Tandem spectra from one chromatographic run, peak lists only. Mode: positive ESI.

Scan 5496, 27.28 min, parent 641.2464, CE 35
- 397.2399   24
- 429.3150   86
- 448.2772   23
- 466.3007   9
- 478.1741   8
- 488.2382   10
- 597.3109   16
- 609.3356   21
- 613.3286   73
- 623.2532   100

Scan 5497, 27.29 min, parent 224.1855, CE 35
- 159.1339   6
- 161.0139   10
- 181.1610   8
- 183.0892   34
- 186.9541   12
- 187.9893   6
- 197.0822   12
- 206.0361   21
- 207.1191   100
- 208.1333   83

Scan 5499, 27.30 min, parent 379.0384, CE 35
- 309.9859   29
- 310.9857   100

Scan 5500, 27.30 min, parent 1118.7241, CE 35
- 487.4987   45
- 503.0820   44
- 552.1215   60
- 700.6382   50
- 779.6218   35
- 799.8118   31
- 938.6858   72
- 956.4386   100
- 1012.9951   43
- 1100.6584   69

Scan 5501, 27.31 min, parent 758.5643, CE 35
- 281.2721   31
- 330.3148   71
- 478.5452   36
- 502.3574   37
- 503.0008   33
- 505.5834   25
- 553.7728   38
- 595.2278   30
- 596.2222   29
- 740.1011   100

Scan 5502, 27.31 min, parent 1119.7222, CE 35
- 372.2833   76
- 473.6635   82
- 601.7911   84
- 680.2333   100
- 753.2391   49
- 808.7672   68
- 957.1510   97
- 1000.3298   46
- 1007.1125   64
- 1038.8425   98

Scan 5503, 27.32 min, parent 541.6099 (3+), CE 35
- 482.2733   2
- 491.5521   17
- 498.0156   3
- 509.9435   10
- 525.6818   5
- 526.2956   3
- 582.9184   3
- 680.6293   3
- 736.7286   100
- 737.3803   23

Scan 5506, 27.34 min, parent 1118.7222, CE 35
- 541.3402   34
- 576.3265   10
- 666.3062   23
- 688.1569   35
- 705.3014   32
- 794.2141   43
- 920.5554   100
- 956.3229   60
- 988.8324   10
- 1103.3724   33

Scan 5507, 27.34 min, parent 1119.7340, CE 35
- 935.2731   100
- 957.2527   71
- 1057.5164   52
- 1059.2087   24

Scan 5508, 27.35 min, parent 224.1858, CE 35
- 161.0893   22
- 182.0406   12
- 183.0975   28
- 186.9801   10
- 188.9800   15
- 197.0140   17
- 199.0523   10
- 207.0577   51
- 208.2164   100
- 210.1754   14

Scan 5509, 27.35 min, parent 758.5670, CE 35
- 267.1361   44
- 330.1444   100
- 428.8391   48
- 496.4907   81
- 502.8234   72
- 520.4827   56
- 660.1838   28
- 696.2552   32
- 698.4043   24
- 740.3275   69

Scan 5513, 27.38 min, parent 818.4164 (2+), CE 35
- 665.8902   14
- 679.9532   48
- 736.4963   57
- 777.7149   31
- 786.5873   100
- 801.4623   14
- 994.3838   13
- 1065.4315   13
- 1164.4788   35
- 1221.5377   15

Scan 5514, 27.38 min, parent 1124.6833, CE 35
- 864.4410   2
- 994.5427   3
- 995.6604   7
- 1038.6517   4
- 1065.7812   30
- 1066.6528   100
- 1067.6416   4
- 1096.5742   3
- 1105.8228   7
- 1106.6272   26

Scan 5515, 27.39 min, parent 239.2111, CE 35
- 163.1836   18
- 167.1139   20
- 174.9075   45
- 195.0793   39
- 197.1598   38
- 202.1632   18
- 203.0842   64
- 210.9308   32
- 212.1314   23
- 221.1919   100

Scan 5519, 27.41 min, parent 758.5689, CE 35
- 281.2964   34
- 330.0848   100
- 341.1065   42
- 379.0339   20
- 496.2839   16
- 502.4988   72
- 596.2006   65
- 674.6718   42
- 694.2902   16
- 747.1894   20

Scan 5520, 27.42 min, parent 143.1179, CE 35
- 69.0453   2
- 83.0721   1
- 97.0228   10
- 99.0650   2
- 102.0107   31
- 106.9965   1
- 115.1125   4
- 120.1438   2
- 125.0113   100
- 133.9964   5

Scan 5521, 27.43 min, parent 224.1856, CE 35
- 158.9938   28
- 160.9206   22
- 168.1843   15
- 178.0931   16
- 182.8970   19
- 189.1030   18
- 196.9726   38
- 206.0574   36
- 207.1274   100
- 208.1506   77

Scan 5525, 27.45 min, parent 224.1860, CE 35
- 183.0684   32
- 187.9363   6
- 189.1131   4
- 193.0359   6
- 196.0147   5
- 196.9667   5
- 198.9805   4
- 206.2369   21
- 207.1385   100
- 208.1724   64

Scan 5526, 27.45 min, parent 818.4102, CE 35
- 472.3592   9
- 666.1581   19
- 679.9851   50
- 722.5734   21
- 736.5187   78
- 744.1876   11
- 778.0051   70
- 786.6896   100
- 800.7296   17
- 801.4340   15

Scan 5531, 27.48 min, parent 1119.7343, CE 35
- 645.4830   43
- 648.3726   44
- 863.3558   42
- 932.1708   96
- 957.2230   100
- 966.1550   54

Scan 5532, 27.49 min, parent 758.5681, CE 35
- 249.0558   79
- 281.0382   53
- 329.9697   93
- 499.3699   72
- 502.4218   61
- 503.2267   60
- 559.0957   49
- 596.4199   64
- 736.4189   50
- 740.5251   100

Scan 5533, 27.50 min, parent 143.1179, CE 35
- 69.0591   2
- 83.0881   3
- 85.0848   1
- 99.0067   3
- 101.0630   2
- 102.0385   32
- 120.0130   2
- 125.1302   100
- 134.1537   5

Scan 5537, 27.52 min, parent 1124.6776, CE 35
- 899.3711   2
- 994.9417   3
- 995.6406   6
- 1038.6013   5
- 1065.8544   21
- 1066.6586   100
- 1067.7761   3
- 1096.6560   4
- 1105.7579   3
- 1106.6288   30

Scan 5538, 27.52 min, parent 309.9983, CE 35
- 177.0285   5
- 202.0025   10
- 203.9586   19
- 208.0774   5
- 209.1543   4
- 244.0342   30
- 246.0403   62
- 247.0307   9
- 267.9551   46
- 281.9572   100

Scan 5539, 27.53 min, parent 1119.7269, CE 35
- 404.2812   42
- 516.4602   29
- 904.9730   23
- 932.8599   53
- 939.4196   15
- 1027.4344   67
- 1061.3044   100
- 1101.1438   32

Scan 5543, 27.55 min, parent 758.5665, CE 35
- 281.1949   100
- 483.0240   31
- 584.2551   33
- 596.1000   87
- 622.6835   35
- 629.3342   80
- 667.1900   30
- 667.8207   75
- 740.4116   83
- 741.8647   31

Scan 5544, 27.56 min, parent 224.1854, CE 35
- 159.0833   14
- 183.0914   19
- 188.0619   13
- 189.0593   16
- 189.9290   8
- 193.0065   9
- 197.0313   24
- 205.9865   10
- 207.0458   100
- 208.1869   64

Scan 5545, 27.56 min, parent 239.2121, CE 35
- 89.1097   19
- 169.1007   37
- 183.0584   84
- 195.1226   22
- 197.0116   86
- 202.1295   20
- 203.9663   38
- 208.2368   27
- 221.0517   100
- 224.2567   23

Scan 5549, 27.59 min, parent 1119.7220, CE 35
- 795.3818   22
- 893.6572   36
- 909.9924   20
- 910.8285   85
- 945.5414   45
- 1003.6306   100
- 1083.1614   65
- 1101.4490   29

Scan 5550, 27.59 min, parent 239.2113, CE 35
- 133.1437   52
- 181.0863   18
- 182.0839   28
- 183.0748   45
- 193.0606   27
- 197.1206   89
- 203.1928   29
- 208.1747   27
- 211.2531   77
- 221.2486   100

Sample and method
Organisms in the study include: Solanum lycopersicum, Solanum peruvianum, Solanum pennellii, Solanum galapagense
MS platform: LTQ-FT (Thermo Fisher Scientific)
Run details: cultivar: LA3858; tissue: fruit; organism: Solanum peruvianum
Study: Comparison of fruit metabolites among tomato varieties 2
